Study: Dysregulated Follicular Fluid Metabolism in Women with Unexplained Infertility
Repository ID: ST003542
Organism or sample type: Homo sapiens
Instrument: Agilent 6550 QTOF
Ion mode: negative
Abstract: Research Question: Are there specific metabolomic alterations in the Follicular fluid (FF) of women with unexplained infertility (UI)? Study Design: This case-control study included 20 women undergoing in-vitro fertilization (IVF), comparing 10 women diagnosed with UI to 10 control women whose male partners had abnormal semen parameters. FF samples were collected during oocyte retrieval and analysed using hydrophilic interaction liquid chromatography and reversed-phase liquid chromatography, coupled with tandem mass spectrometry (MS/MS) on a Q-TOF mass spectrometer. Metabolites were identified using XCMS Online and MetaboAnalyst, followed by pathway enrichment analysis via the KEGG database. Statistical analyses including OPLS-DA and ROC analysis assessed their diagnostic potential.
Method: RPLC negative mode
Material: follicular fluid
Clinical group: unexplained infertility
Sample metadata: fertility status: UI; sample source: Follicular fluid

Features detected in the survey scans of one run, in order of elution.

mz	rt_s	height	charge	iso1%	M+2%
695.209	250	6.4e2	-	-	-
518.052	250	6.3e2	-	-	-
480.961	250	6.0e2	-	-	-
310.991	250	5.9e2	-	-	-
587.144	250	5.5e2	-	-	-
450.104	250	5.2e2	-	-	-
456.044	250	4.8e2	-	-	-
827.099	250	4.7e2	-	-	-
398.106	250	4.2e2	-	-	-
833.123	250	4.2e2	-	-	-
436.055	252	6.2e3	-	-	-
671.216	252	3.9e3	1	37	13
414.097	252	3.5e3	1	20	-
410.047	252	3.1e3	1	35	87
765.142	252	2.9e3	-	-	-
767.140	252	2.1e3	-	-	-
134.021	252	2.1e3	-	-	-
412.112	252	2.0e3	1	27	-
476.965	252	1.9e3	-	-	-
416.050	252	1.8e3	-	-	-
723.156	252	1.8e3	1	50	80
442.070	252	1.6e3	-	-	-
780.216	252	1.5e3	1	44	-
729.172	252	1.5e3	-	-	-
443.995	252	1.5e3	-	-	-
392.055	252	1.5e3	-	-	-
257.053	252	1.4e3	-	-	-
749.167	252	1.2e3	-	-	-
764.219	252	1.1e3	1	41	-
440.992	252	9.7e2	-	-	-
107.995	252	9.6e2	-	-	-
276.986	252	9.5e2	-	-	-
831.116	252	9.2e2	-	-	-
731.165	252	8.0e2	-	-	-
440.074	252	7.9e2	-	-	-
132.989	252	7.5e2	-	-	-
356.983	252	7.4e2	-	-	-
196.998	252	7.3e2	-	-	-
424.104	252	7.2e2	-	-	-
551.168	252	7.0e2	-	-	-
781.121	252	4.8e2	-	-	-
444.063	252	4.7e2	-	-	-
427.022	255	1.6e3	-	-	-
435.037	255	1.5e3	-	-	-
429.022	255	1.4e3	-	-	-
448.010	255	1.2e3	1	40	71
177.076	255	1.1e3	-	-	-
420.078	255	1.1e3	-	-	-
446.081	255	1.1e3	-	-	-
751.163	255	1.0e3	-	-	-
229.020	255	8.5e2	-	-	-
214.989	255	8.1e2	-	-	-
789.128	255	7.1e2	-	-	-
288.995	255	6.8e2	-	-	-
496.009	255	6.3e2	-	-	-
678.330	255	6.3e2	-	-	-
200.993	255	6.2e2	-	-	-
354.099	255	6.1e2	-	-	-
536.975	255	5.5e2	-	-	-
391.060	255	5.4e2	-	-	-
439.001	255	5.2e2	-	-	-
478.034	255	4.9e2	-	-	-
543.938	258	1.1e3	-	-	-
442.999	258	8.3e2	-	-	-
396.065	258	7.5e2	-	-	-
484.987	258	7.1e2	-	-	-
495.001	258	5.8e2	-	-	-
449.092	258	5.7e2	-	-	-
453.005	258	5.1e2	-	-	-
185.113	260	2.6e3	-	-	-
304.981	260	1.2e3	-	-	-
258.991	260	1.1e3	-	-	-
209.089	260	8.2e2	-	-	-
348.994	260	7.2e2	-	-	-
368.993	260	7.2e2	-	-	-
486.986	260	6.6e2	-	-	-
332.987	263	8.5e2	-	-	-
208.928	263	7.5e2	-	-	-
491.003	263	7.1e2	-	-	-
465.085	263	7.0e2	-	-	-
238.990	263	6.8e2	-	-	-
166.918	263	6.4e2	-	-	-
408.214	263	6.1e2	-	-	-
386.990	263	6.0e2	-	-	-
264.986	266	1.2e3	-	-	-
218.985	266	1.2e3	-	-	-
256.816	266	1.1e3	-	-	-
115.917	266	1.0e3	-	-	-
507.141	266	8.6e2	-	-	-
258.916	266	7.9e2	-	-	-
226.990	266	7.7e2	-	-	-
299.007	266	7.7e2	-	-	-
249.108	266	5.2e2	-	-	-
153.864	268	4.8e3	-	-	-
259.810	268	4.3e3	-	-	-
286.986	268	1.4e3	-	-	-
217.845	268	1.3e3	-	-	-
248.987	268	1.2e3	-	-	-
261.132	268	1.0e3	-	-	-
191.103	268	1.0e3	-	-	-
262.990	268	1.0e3	-	-	-
483.058	268	9.7e2	-	-	-
253.821	268	9.0e2	-	-	-
150.883	268	8.2e2	-	-	-
301.821	268	7.7e2	-	-	-
152.993	268	7.7e2	-	-	-
547.137	268	7.5e2	-	-	-
233.856	268	6.9e2	-	-	-
260.989	268	6.6e2	-	-	-
343.205	268	6.4e2	-	-	-
261.809	268	6.2e2	-	-	-
210.945	268	5.6e2	-	-	-
338.189	269	1.2e3	-	-	-
258.814	269	1.2e3	-	-	-
380.991	269	7.8e2	-	-	-
328.994	269	7.5e2	-	-	-
449.000	269	7.4e2	-	-	-
190.989	269	7.2e2	-	-	-
400.990	269	6.8e2	-	-	-
232.927	269	6.7e2	-	-	-
270.905	269	6.0e2	-	-	-
477.098	269	5.1e2	-	-	-
524.161	269	4.9e2	-	-	-
200.919	269	4.0e2	-	-	-
166.829	270	2.6e3	-	-	-
198.949	270	2.5e3	-	-	-
236.990	270	1.3e3	-	-	-
300.992	270	1.2e3	-	-	-
239.086	270	1.1e3	-	-	-
202.990	270	7.4e2	-	-	-
158.891	270	7.4e2	-	-	-
220.923	270	6.5e2	-	-	-
220.998	270	6.4e2	-	-	-
432.094	270	6.3e2	-	-	-
312.911	270	6.3e2	-	-	-
543.116	270	6.0e2	-	-	-
207.002	270	5.4e2	-	-	-
371.053	270	4.9e2	-	-	-
169.004	270	4.4e2	-	-	-
155.861	272	3.3e3	-	-	-
141.886	272	1.6e3	-	-	-
278.982	272	1.2e3	-	-	-
593.142	272	9.3e2	-	-	-
207.098	272	8.0e2	-	-	-
152.880	272	7.0e2	-	-	-
330.139	272	6.4e2	-	-	-
121.026	272	4.0e2	-	-	-
285.034	273	1.1e3	-	-	-
314.983	273	9.7e2	-	-	-
338.988	273	8.8e2	-	-	-
194.899	273	6.6e2	-	-	-
424.993	273	5.6e2	-	-	-
369.222	273	4.8e2	-	-	-
472.999	273	4.2e2	-	-	-
161.840	276	1.8e3	-	-	-
264.988	276	1.3e3	-	-	-
174.919	276	1.0e3	-	-	-
221.113	276	1.0e3	-	-	-
316.986	276	9.7e2	-	-	-
423.163	276	8.2e2	-	-	-
195.097	276	8.1e2	-	-	-
233.858	276	6.7e2	-	-	-
234.925	276	6.4e2	-	-	-
168.988	276	6.3e2	-	-	-
418.990	276	6.3e2	-	-	-
192.927	276	4.6e2	-	-	-
235.854	276	3.9e2	-	-	-
399.230	279	2.1e3	1	28	-
170.829	279	1.6e3	-	-	-
375.025	279	1.4e3	-	-	-
340.993	279	1.3e3	-	-	-
181.835	279	1.2e3	-	-	-
288.989	279	9.6e2	-	-	-
226.988	279	9.5e2	-	-	-
274.988	279	9.4e2	-	-	-
110.905	279	8.7e2	-	-	-
307.937	279	8.4e2	-	-	-
210.990	279	8.3e2	-	-	-
168.943	279	8.0e2	-	-	-
206.985	279	7.9e2	-	-	-
117.925	279	7.8e2	-	-	-
264.775	279	7.0e2	-	-	-
144.987	279	6.8e2	-	-	-
169.008	279	6.3e2	-	-	-
211.129	279	5.6e2	-	-	-
490.985	279	5.6e2	-	-	-
174.995	279	5.4e2	-	-	-
401.030	279	4.2e2	-	-	-
305.940	281	2.5e3	-	-	-
269.135	281	1.0e3	-	-	-
158.977	281	7.8e2	-	-	-
303.044	281	7.6e2	-	-	-
405.196	281	7.6e2	-	-	-
234.994	281	7.5e2	-	-	-
330.916	281	7.2e2	-	-	-
413.181	281	7.0e2	-	-	-
148.947	281	4.7e2	-	-	-
519.140	281	4.5e2	-	-	-
458.989	281	3.9e2	-	-	-
303.943	282	2.6e3	-	-	-
280.980	282	1.5e3	-	-	-
230.983	282	1.3e3	-	-	-
318.132	282	1.2e3	-	-	-
143.883	282	1.0e3	-	-	-
411.181	282	1.0e3	-	-	-
258.994	282	9.5e2	-	-	-
194.985	282	8.9e2	-	-	-
356.157	282	8.6e2	-	-	-
487.246	282	7.1e2	-	-	-
426.976	282	6.7e2	-	-	-
167.015	282	5.8e2	-	-	-
637.133	282	5.6e2	-	-	-
453.217	282	4.8e2	-	-	-
116.925	283	4.4e3	-	-	-
130.885	283	2.9e3	-	-	-
372.999	283	1.4e3	-	-	-
467.044	283	1.4e3	-	-	-
132.883	283	1.3e3	-	-	-
358.989	283	1.2e3	-	-	-
329.165	283	1.1e3	-	-	-
262.992	283	1.1e3	-	-	-
422.995	283	1.1e3	-	-	-
159.856	283	9.7e2	-	-	-
409.212	283	9.1e2	-	-	-
228.155	283	7.7e2	-	-	-
231.872	283	6.0e2	-	-	-
485.161	283	5.6e2	-	-	-
120.934	283	4.0e2	-	-	-
431.090	284	2.0e3	-	-	-
248.990	284	1.4e3	-	-	-
232.980	284	9.3e2	-	-	-
143.104	284	9.2e2	-	-	-
140.989	284	7.7e2	-	-	-
355.236	284	7.2e2	-	-	-
309.162	284	6.3e2	-	-	-
158.916	284	5.6e2	-	-	-
148.859	285	4.4e3	-	-	-
196.806	285	2.7e3	-	-	-
371.234	285	1.6e3	-	-	-
281.185	285	1.2e3	-	-	-
372.108	285	1.2e3	-	-	-
251.086	285	1.1e3	-	-	-
270.978	285	1.0e3	-	-	-
140.992	285	8.9e2	-	-	-
483.064	285	7.8e2	-	-	-
425.006	285	6.1e2	-	-	-
215.027	285	6.0e2	-	-	-
475.001	285	5.9e2	-	-	-
370.120	285	5.3e2	-	-	-
172.836	288	4.2e3	1	17	105
269.035	288	3.4e3	-	-	-
193.086	288	2.2e3	-	-	-
286.989	288	1.5e3	-	-	-
410.995	288	1.5e3	1	30	74
176.832	288	1.4e3	-	-	-
429.075	288	1.3e3	-	-	-
355.040	288	1.0e3	-	-	-
444.220	288	1.0e3	-	-	-
208.981	288	7.1e2	-	-	-
367.207	288	6.9e2	-	-	-
420.991	288	6.7e2	-	-	-
437.015	288	6.7e2	-	-	-
196.980	288	6.6e2	-	-	-
270.043	288	6.5e2	-	-	-
461.097	288	6.2e2	-	-	-
393.165	288	5.9e2	-	-	-
260.781	288	5.7e2	-	-	-
354.045	289	2.5e3	-	-	-
236.099	289	1.2e3	-	-	-
138.917	289	9.4e2	-	-	-
150.857	289	9.3e2	-	-	-
346.169	289	9.2e2	-	-	-
403.183	289	8.0e2	-	-	-
262.778	289	7.8e2	-	-	-
317.206	289	7.5e2	-	-	-
261.806	289	7.3e2	-	-	-
294.167	289	5.8e2	-	-	-
210.894	289	5.6e2	-	-	-
208.840	289	4.6e2	-	-	-
315.184	289	4.1e2	-	-	-
353.225	291	3.4e3	-	-	-
177.839	291	2.3e3	-	-	-
483.170	291	1.4e3	-	-	-
374.989	291	1.3e3	-	-	-
328.993	291	1.1e3	-	-	-
338.993	291	1.1e3	-	-	-
314.982	291	1.1e3	-	-	-
194.983	291	8.1e2	-	-	-
132.988	291	5.7e2	-	-	-
603.158	291	5.6e2	-	-	-
445.068	294	5.0e3	1	32	-
443.221	294	1.8e3	-	-	-
601.159	294	1.3e3	-	-	-
168.831	294	1.3e3	-	-	-
214.990	294	1.0e3	-	-	-
186.994	294	9.0e2	-	-	-
200.916	294	9.0e2	-	-	-
168.985	294	7.2e2	-	-	-
382.142	294	7.0e2	-	-	-
312.915	294	6.0e2	-	-	-
273.823	294	5.4e2	-	-	-
218.923	294	4.9e2	-	-	-
269.039	296	3.9e3	-	-	-
187.129	296	3.3e3	-	-	-
320.987	296	1.0e3	-	-	-
433.195	296	6.8e2	-	-	-
261.810	296	6.8e2	-	-	-
321.201	296	6.0e2	-	-	-
501.055	296	5.9e2	-	-	-
121.026	296	5.6e2	-	-	-
282.977	298	1.3e3	-	-	-
385.216	298	1.3e3	-	-	-
253.045	298	1.2e3	-	-	-
401.183	298	1.1e3	-	-	-
220.141	298	9.5e2	-	-	-
172.923	298	8.9e2	-	-	-
209.829	298	8.7e2	-	-	-
268.795	298	7.2e2	-	-	-
631.169	298	5.5e2	-	-	-
220.922	298	5.1e2	-	-	-
207.831	302	2.4e3	-	-	-
403.146	302	1.2e3	-	-	-
154.924	302	9.2e2	-	-	-
231.000	302	9.1e2	-	-	-
593.217	302	8.8e2	-	-	-
354.228	302	8.3e2	-	-	-
465.013	302	7.8e2	-	-	-
438.992	302	7.7e2	-	-	-
190.988	302	7.2e2	-	-	-
212.993	302	6.8e2	-	-	-
519.141	302	6.6e2	-	-	-
128.888	304	3.1e3	-	-	-
427.225	304	1.5e3	-	-	-
521.278	304	1.0e3	-	-	-
405.148	304	8.8e2	-	-	-
301.029	304	8.5e2	-	-	-
491.148	304	8.2e2	-	-	-
195.135	304	7.6e2	-	-	-
235.853	304	6.4e2	-	-	-
387.181	307	5.3e3	1	25	-
429.075	307	3.1e3	1	24	-
293.169	307	2.6e3	-	-	-
499.056	307	1.5e3	-	-	-
348.210	307	1.3e3	-	-	-
475.115	307	9.9e2	-	-	-
210.992	307	8.0e2	-	-	-
228.880	307	6.7e2	-	-	-
344.156	311	6.0e3	1	20	-
253.139	311	4.6e3	-	-	-
441.104	311	4.5e3	-	-	-
545.286	311	2.4e3	-	-	-
443.106	311	2.2e3	-	-	-
220.981	311	1.5e3	-	-	-
334.983	311	1.2e3	-	-	-
264.848	311	1.2e3	-	-	-
420.196	311	1.1e3	-	-	-
198.995	311	7.8e2	-	-	-
424.993	311	7.7e2	-	-	-
432.003	316	2.0e3	-	-	-
569.250	316	1.9e3	-	-	-
491.111	316	1.4e3	-	-	-
427.190	316	1.3e3	-	-	-
302.989	316	1.3e3	-	-	-
125.869	316	1.2e3	-	-	-
355.207	316	9.8e2	-	-	-
234.992	316	9.7e2	-	-	-
175.020	316	9.4e2	-	-	-
271.829	316	8.6e2	-	-	-
263.846	319	3.7e3	-	-	-
517.126	319	3.3e3	1	33	-
242.170	319	3.2e3	-	-	-
499.281	319	2.2e3	-	-	-
477.993	319	1.9e3	-	-	-
475.995	319	1.8e3	-	-	-
285.122	319	1.4e3	-	-	-
793.369	319	1.2e3	-	-	-
283.054	319	1.2e3	-	-	-
480.999	319	1.2e3	-	-	-
486.261	319	1.1e3	-	-	-
541.255	319	9.9e2	-	-	-
222.994	319	9.5e2	-	-	-
158.888	319	8.4e2	-	-	-
479.989	319	7.8e2	-	-	-
533.243	322	3.9e3	1	41	-
459.083	322	3.5e3	1	27	-
434.001	322	2.1e3	-	-	-
389.187	322	1.9e3	-	-	-
529.140	322	1.8e3	-	-	-
355.241	322	1.7e3	-	-	-
629.224	322	1.7e3	-	-	-
351.025	322	1.5e3	-	-	-
268.993	322	1.3e3	-	-	-
457.163	322	1.3e3	-	-	-
505.131	322	1.2e3	-	-	-
244.997	322	1.0e3	-	-	-
118.026	322	9.8e2	-	-	-
439.154	322	7.9e2	-	-	-
281.183	327	5.4e3	1	24	-
525.128	327	5.4e3	1	25	70
303.191	327	4.7e3	1	21	-
